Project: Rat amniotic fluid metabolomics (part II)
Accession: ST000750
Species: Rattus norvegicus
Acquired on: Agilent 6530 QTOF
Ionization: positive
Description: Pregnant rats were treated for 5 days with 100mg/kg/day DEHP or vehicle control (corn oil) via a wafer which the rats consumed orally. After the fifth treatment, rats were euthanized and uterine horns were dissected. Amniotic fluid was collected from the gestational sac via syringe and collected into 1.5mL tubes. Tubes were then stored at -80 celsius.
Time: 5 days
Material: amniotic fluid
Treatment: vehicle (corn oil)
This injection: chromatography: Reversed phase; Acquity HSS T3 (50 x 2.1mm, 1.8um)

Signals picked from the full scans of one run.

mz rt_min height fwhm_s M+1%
581.274 19.90 2.0e3 7 56
571.322 19.90 1.8e3 5 41
560.294 19.90 1.7e3 5 75
622.306 19.91 4.2e3 5 -
321.230 19.91 2.2e3 3 -
249.180 19.91 2.1e3 9 -
596.304 19.91 2.0e3 7 -
349.235 19.91 1.7e3 4 -
151.036 19.93 2.9e3 228 -
355.254 19.96 1.8e3 6 -
381.262 19.99 2.4e3 4 -
332.331 20.00 2.8e3 5 -
655.280 20.00 1.7e3 6 47
170.996 20.01 1.8e3 8 -
328.143 20.01 2.8e3 6 41
173.973 20.01 1.8e3 26 -
129.027 20.04 3.7e3 20 -
139.970 20.04 2.0e3 3 -
267.171 20.05 2.6e3 5 -
117.957 20.05 1.8e3 10 -
208.077 20.06 2.4e3 4 26
228.589 20.07 7.3e3 4 28
185.100 20.08 2.6e3 6 -
271.167 20.09 3.7e3 4 -
140.962 20.09 3.1e3 13 -
365.137 20.10 4.6e3 4 24
301.143 20.10 4.4e3 5 22
263.171 20.10 3.5e3 5 -
155.029 20.10 1.7e3 18 -
285.147 20.11 3.2e3 5 -
277.187 20.11 2.4e3 4 -
757.354 20.12 4.5e3 5 50
387.168 20.12 2.1e3 5 77
140.994 20.13 5.7e3 50 -
143.031 20.13 2.7e3 41 -
321.238 20.13 2.2e3 25 -
381.261 20.14 2.9e3 5 -
295.217 20.14 1.7e3 7 -
310.236 20.15 2.6e3 5 -
267.190 20.15 2.0e3 6 -
923.012 20.15 1.9e3 184 -
129.026 20.18 3.5e3 3 -
140.068 20.18 2.2e3 35 -
139.974 20.18 2.0e3 12 -
142.971 20.20 4.8e3 3 -
267.192 20.24 1.8e3 4 -
221.153 20.25 1.7e3 6 -
266.208 20.28 2.7e3 4 -
266.207 20.29 2.5e3 6 -
291.191 20.31 1.8e3 8 -
255.194 20.31 3.7e3 5 -
142.033 20.31 2.5e3 2 -
139.974 20.32 1.7e3 6 -
297.213 20.32 1.7e3 6 -
325.181 20.33 2.2e3 4 -
332.331 20.36 4.5e3 8 32
98.964 20.36 2.1e3 33 -
185.994 20.37 2.0e3 13 -
200.201 20.38 7.2e3 5 15
142.971 20.38 4.2e3 5 -
222.183 20.38 3.5e3 5 -
173.975 20.38 1.7e3 3 -
289.177 20.40 3.0e3 7 22
156.987 20.40 2.7e3 4 -
170.997 20.41 1.7e3 10 -
235.167 20.41 2.0e3 8 -
335.227 20.42 1.9e3 12 -
200.024 20.43 2.9e3 87 20
117.956 20.46 2.0e3 5 -
140.992 20.48 5.7e3 9 -
163.078 20.50 2.9e3 5 -
129.029 20.51 3.5e3 5 -
163.075 20.51 2.3e3 11 -
329.174 20.52 2.5e3 4 24
295.221 20.52 1.8e3 14 -
98.962 20.52 1.7e3 6 -
385.204 20.54 1.7e3 7 -
309.218 20.55 1.8e3 4 -
282.278 20.56 4.3e3 5 -
322.270 20.57 3.5e3 5 -
295.224 20.57 1.8e3 3 -
129.027 20.60 3.5e3 27 -
159.997 20.63 1.9e3 6 -
173.970 20.63 1.8e3 5 -
142.974 20.64 4.2e3 12 -
269.208 20.64 2.7e3 5 -
188.918 20.66 2.0e3 44 -
57.071 20.67 7.2e3 5 -
324.220 20.67 2.7e3 4 -
143.030 20.67 2.5e3 22 -
579.294 20.68 5.9e3 4 39
363.113 20.68 5.2e3 4 -
200.083 20.68 4.2e3 4 26
179.572 20.68 2.3e3 5 32
317.119 20.68 2.0e3 4 -
273.183 20.68 2.0e3 6 -
281.182 20.69 3.9e3 4 -
249.183 20.69 3.0e3 16 -
133.974 20.70 1.9e3 68 -
129.029 20.71 3.3e3 4 -
142.034 20.71 2.6e3 4 -
267.174 20.73 6.0e3 3 14
142.976 20.73 3.9e3 14 -
140.962 20.73 3.1e3 8 -
355.234 20.74 1.8e3 4 -
185.111 20.75 1.9e3 18 -
91.054 20.76 3.9e3 4 -
302.071 20.76 3.0e3 4 -
339.247 20.76 2.2e3 10 -
358.202 20.77 1.8e3 4 -
129.026 20.77 3.8e3 21 -
269.210 20.80 4.0e3 21 -
291.224 20.81 2.0e3 6 -
330.338 20.82 2.1e3 4 -
200.083 20.84 7.2e3 4 23
57.070 20.84 4.1e3 5 -
324.219 20.84 3.8e3 5 36
261.044 20.84 2.7e3 5 -
363.113 20.85 8.1e3 5 22
139.975 20.86 2.1e3 46 -
142.032 20.91 2.7e3 7 -
355.243 20.91 2.1e3 10 -
117.957 20.93 2.4e3 34 -
684.317 20.94 2.2e3 6 42
683.319 20.95 6.2e3 4 39
235.165 20.95 2.3e3 7 -
350.151 20.95 1.8e3 5 -
235.168 20.97 2.7e3 5 -
143.030 20.97 2.5e3 10 -
302.305 20.97 5.9e3 4 23
140.961 20.97 3.4e3 17 -
311.219 20.97 2.8e3 6 -
309.229 20.98 1.8e3 16 -
284.331 20.99 2.3e3 13 26
168.986 21.00 3.7e3 5 -
326.379 21.02 4.3e3 5 -
185.994 21.02 2.0e3 31 -
185.110 21.02 1.8e3 21 -
273.184 21.02 3.0e3 5 -
296.181 21.02 2.2e3 3 -
129.027 21.03 3.1e3 34 -
378.241 21.05 2.5e3 15 -
277.214 21.05 1.8e3 7 -
343.330 21.07 2.3e3 3 32
346.331 21.07 2.1e3 4 -
111.010 21.07 1.7e3 76 -
339.247 21.07 2.2e3 14 24
266.144 21.09 3.7e3 5 -
389.195 21.10 5.5e3 4 25
86.960 21.10 2.2e3 153 -
142.977 21.11 4.0e3 8 -
505.273 21.12 2.4e3 4 37
312.361 21.12 1.8e3 4 -
206.165 21.12 1.8e3 4 -
253.214 21.12 4.6e3 6 -
294.210 21.13 2.9e3 9 -
175.603 21.13 2.5e3 6 -
277.210 21.13 2.1e3 17 -
271.225 21.13 1.7e3 7 -
142.980 21.14 4.1e3 9 -
291.193 21.14 3.1e3 10 -
287.155 21.14 1.8e3 3 -
118.086 21.14 1.7e3 44 -
188.918 21.15 2.2e3 38 -
185.996 21.17 2.1e3 4 -
279.219 21.17 1.9e3 7 -
355.234 21.19 3.7e3 4 -
198.624 21.19 1.9e3 4 -
173.968 21.19 1.8e3 3 -
147.952 21.19 1.7e3 18 -
167.128 21.19 1.7e3 6 -
339.250 21.20 5.0e3 5 -
309.221 21.20 2.7e3 9 -
178.117 21.20 2.3e3 4 -
281.214 21.22 7.8e3 3 -
402.359 21.22 6.3e3 4 31
241.215 21.22 1.9e3 4 -
297.221 21.22 1.7e3 3 -
265.180 21.22 2.1e3 10 -
139.978 21.23 2.0e3 12 -
371.327 21.25 4.8e3 4 -
393.308 21.25 4.5e3 4 27
309.229 21.25 2.5e3 4 -
353.242 21.26 3.0e3 3 -
253.207 21.26 1.9e3 8 -
173.966 21.26 1.8e3 29 -
338.245 21.27 1.8e3 7 -
335.243 21.27 2.5e3 7 -
338.256 21.29 2.0e3 3 -
351.250 21.30 2.4e3 5 -
311.218 21.30 1.9e3 10 -
400.340 21.32 3.3e3 5 31
468.310 21.32 2.4e3 4 -
185.110 21.32 2.3e3 16 -
253.632 21.32 2.0e3 3 41
142.032 21.32 2.7e3 29 -
309.235 21.33 3.1e3 4 -
143.028 21.33 2.5e3 22 -
151.036 21.34 2.2e3 12 -
279.213 21.34 2.1e3 8 -
